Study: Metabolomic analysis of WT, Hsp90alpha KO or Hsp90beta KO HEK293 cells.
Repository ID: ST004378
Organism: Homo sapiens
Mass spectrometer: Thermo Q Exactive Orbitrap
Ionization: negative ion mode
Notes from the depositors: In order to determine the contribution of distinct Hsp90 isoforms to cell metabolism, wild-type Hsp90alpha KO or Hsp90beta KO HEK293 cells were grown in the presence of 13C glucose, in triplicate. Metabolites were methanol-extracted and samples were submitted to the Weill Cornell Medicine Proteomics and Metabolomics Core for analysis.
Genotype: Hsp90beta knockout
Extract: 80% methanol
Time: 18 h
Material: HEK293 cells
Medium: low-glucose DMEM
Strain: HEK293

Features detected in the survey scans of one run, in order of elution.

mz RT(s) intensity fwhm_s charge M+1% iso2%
304.991 933 2.9e4 14 - - -
264.952 934 1.8e5 50 - - -
603.977 934 1.2e5 19 1 36 29
302.486 934 7.8e4 14 - - -
445.027 934 7.4e4 19 1 45 -
608.994 934 7.3e4 18 - - -
193.953 934 2.9e4 28 - - -
696.104 934 2.9e4 12 - - -
271.974 935 7.6e4 21 - - -
302.989 935 6.9e4 18 2 60 -
254.913 937 5.3e4 94 - - -
273.480 937 3.7e4 14 - - -
305.045 938 6.1e4 21 - - -
272.477 938 6.0e4 15 - - -
166.994 938 2.9e4 163 - - -
369.198 939 3.3e4 15 - - -
168.043 939 2.9e4 73 - - -
174.102 940 7.0e4 19 - - -
467.035 940 4.7e4 26 - - -
255.108 942 3.2e5 23 1 9 -
369.058 942 7.3e4 23 - - -
375.066 942 4.9e4 26 - - -
156.078 942 3.2e4 19 - - -
543.170 942 3.1e4 12 - - -
233.060 942 2.9e4 18 - - -
467.175 942 2.8e4 10 - - -
180.018 942 2.6e4 26 - - -
131.083 943 2.6e5 23 - - -
347.216 943 5.5e4 14 - - -
445.193 943 4.2e4 14 - - -
329.040 943 2.9e4 14 - - -
162.893 943 2.7e4 21 - - -
197.057 943 2.5e4 22 - - -
391.040 944 1.0e5 24 - - -
209.081 944 9.9e4 19 - - -
119.039 944 3.8e4 10 - - -
211.078 944 3.6e4 13 - - -
315.116 944 2.6e4 10 - - -
231.063 946 8.1e4 22 - - -
337.111 946 5.0e4 22 - - -
413.022 946 3.8e4 28 - - -
272.085 946 2.8e4 12 - - -
135.051 946 2.6e4 122 - - -
511.001 946 2.5e4 15 - - -
293.063 947 2.3e5 24 - - -
489.018 947 3.5e4 24 - - -
404.131 947 3.3e4 17 - - -
159.965 947 3.2e4 99 - - -
169.051 948 3.3e4 159 - - -
91.031 949 3.0e4 12 - - -
126.905 951 8.3e4 262 - - -
390.116 951 4.6e4 14 - - -
128.072 951 3.0e4 168 - - -
154.034 951 2.7e4 139 - - -
237.124 952 6.3e4 257 - - -
187.010 952 2.6e4 17 - - -
408.012 953 3.0e4 21 - - -
585.050 955 3.4e5 16 1 16 25
289.010 955 1.6e5 16 2 19 -
590.067 955 1.5e5 17 - - -
584.046 955 1.0e5 14 - - -
402.995 955 9.7e4 17 - - -
588.060 955 5.4e4 13 - - -
388.945 955 3.7e4 37 - - -
181.045 955 3.4e4 10 - - -
589.063 955 3.4e4 14 - - -
291.518 955 2.7e4 12 - - -
292.020 956 8.4e4 17 1 27 -
582.040 956 7.2e4 12 1 47 -
601.013 956 5.7e4 14 - - -
118.041 956 5.1e4 43 - - -
376.100 957 4.4e4 13 - - -
294.528 957 3.9e4 17 - - -
122.025 959 1.7e5 49 - - -
367.982 959 3.8e4 18 - - -
393.961 959 3.5e4 39 - - -
607.032 959 2.9e4 10 - - -
91.031 959 2.7e4 13 - - -
155.002 960 3.3e5 10 - - -
126.056 960 8.5e4 46 - - -
204.034 961 3.3e5 20 - - -
250.030 961 8.6e4 17 - - -
250.020 961 4.6e4 16 - - -
390.951 961 2.8e4 25 - - -
270.005 964 4.9e4 17 - - -
240.970 964 2.8e4 87 - - -
249.027 965 9.9e4 21 - - -
187.120 965 2.6e4 16 - - -
236.040 967 2.9e4 9 - - -
403.558 968 1.0e5 16 1 23 -
233.030 968 6.4e4 16 - - -
128.040 968 2.9e4 11 - - -
362.084 968 2.7e4 15 - - -
71.014 969 3.3e4 160 - - -
199.072 969 2.9e4 24 - - -
178.884 969 2.5e4 22 - - -
119.031 972 3.6e4 95 - - -
434.865 972 3.6e4 49 - - -
338.893 972 3.2e4 114 - - -
292.915 972 2.9e4 55 - - -
410.880 972 2.6e4 21 - - -
122.025 973 1.6e5 15 - - -
197.895 973 4.0e4 84 - - -
404.058 973 3.9e4 12 2 60 -
274.872 973 3.8e4 29 - - -
91.030 973 3.2e4 25 - - -
276.936 974 4.9e4 76 - - -
238.981 976 8.2e4 84 - - -
274.913 976 7.7e4 69 - - -
238.910 976 3.8e4 78 - - -
178.960 976 3.3e4 67 - - -
434.851 977 3.0e4 40 - - -
128.040 977 2.7e4 9 - - -
198.959 978 7.6e4 118 - - -
125.044 978 4.2e4 255 - - -
174.947 980 7.9e4 116 - - -
394.872 980 4.8e4 65 - - -
274.887 980 4.1e4 69 - - -
126.936 980 3.1e4 148 - - -
192.959 980 2.8e4 26 - - -
328.059 981 3.9e4 152 - - -
183.103 981 3.4e4 174 - - -
171.030 981 2.8e4 36 - - -
135.030 984 3.9e4 120 - - -
117.039 984 2.7e4 25 - - -
358.988 985 7.6e4 30 - - -
119.039 985 4.5e4 69 - - -
107.054 985 4.4e4 289 - - -
141.023 985 2.8e4 20 - - -
138.025 985 2.6e4 32 - - -
358.941 986 3.7e4 91 - - -
95.976 986 3.4e4 121 - - -
352.968 988 9.8e4 32 - - -
181.947 988 5.3e4 76 - - -
127.076 988 4.2e4 301 - - -
456.847 988 3.0e4 42 - - -
322.973 988 2.8e4 56 - - -
166.054 988 2.7e4 104 - - -
178.015 988 2.6e4 71 - - -
298.932 989 1.6e5 71 - - -
258.913 989 5.0e4 58 - - -
135.945 989 4.6e4 242 - - -
158.925 989 3.1e4 75 - - -
178.977 989 2.7e4 40 - - -
130.061 990 1.2e5 117 - - -
356.904 990 3.0e4 29 - - -
239.067 990 2.8e4 121 - - -
91.031 993 2.9e4 29 - - -
194.057 993 2.8e4 117 - - -
162.983 994 2.9e4 158 - - -
109.041 996 1.7e5 384 - - -
97.029 997 2.9e4 149 - - -
152.083 997 2.6e4 100 - - -
119.030 998 4.0e4 63 - - -
91.031 998 2.8e4 28 - - -
416.854 1000 3.8e4 57 - - -
149.061 1000 2.6e4 80 - - -
173.118 1001 4.5e4 258 - - -
316.854 1001 2.7e4 56 - - -
270.102 1002 1.2e5 281 - - -
236.931 1002 6.2e4 70 - - -
320.984 1004 2.7e4 63 - - -
340.916 1004 2.6e4 30 - - -
394.859 1004 2.6e4 56 - - -
134.895 1005 3.3e5 57 - - -
136.892 1005 1.0e5 58 - - -
195.906 1005 8.3e4 61 - - -
135.895 1005 4.3e4 33 - - -
119.040 1005 3.8e4 12 - - -
342.978 1005 3.7e4 44 - - -
133.041 1005 3.4e4 223 - - -
211.061 1005 3.4e4 152 - - -
394.906 1005 2.9e4 66 - - -
231.006 1006 3.7e4 257 - - -
358.869 1006 3.1e4 57 - - -
260.976 1008 3.3e5 90 - - -
116.973 1008 1.7e5 84 - - -
438.836 1008 2.9e4 33 - - -
446.964 1009 3.0e4 33 - - -
402.916 1009 2.7e4 41 - - -
198.932 1010 2.9e4 54 - - -
380.934 1012 5.0e4 49 - - -
236.887 1013 4.4e4 42 - - -
381.009 1013 2.9e4 46 - - -
201.077 1013 2.8e4 20 - - -
117.929 1014 2.2e5 62 - - -
296.895 1014 1.4e5 71 - - -
169.098 1014 3.0e4 159 - - -
149.036 1015 2.8e4 108 - - -
258.939 1015 2.6e4 38 - - -
202.026 1017 7.0e4 110 - - -
181.062 1017 3.5e4 206 - - -
214.981 1018 4.6e4 97 - - -
91.031 1018 3.2e4 29 - - -
108.046 1018 3.1e4 158 - - -
187.010 1019 3.3e4 84 - - -
114.934 1021 1.0e5 62 - - -
94.030 1021 7.1e4 318 - - -
192.911 1021 2.8e4 32 - - -
141.023 1022 3.2e4 25 - - -
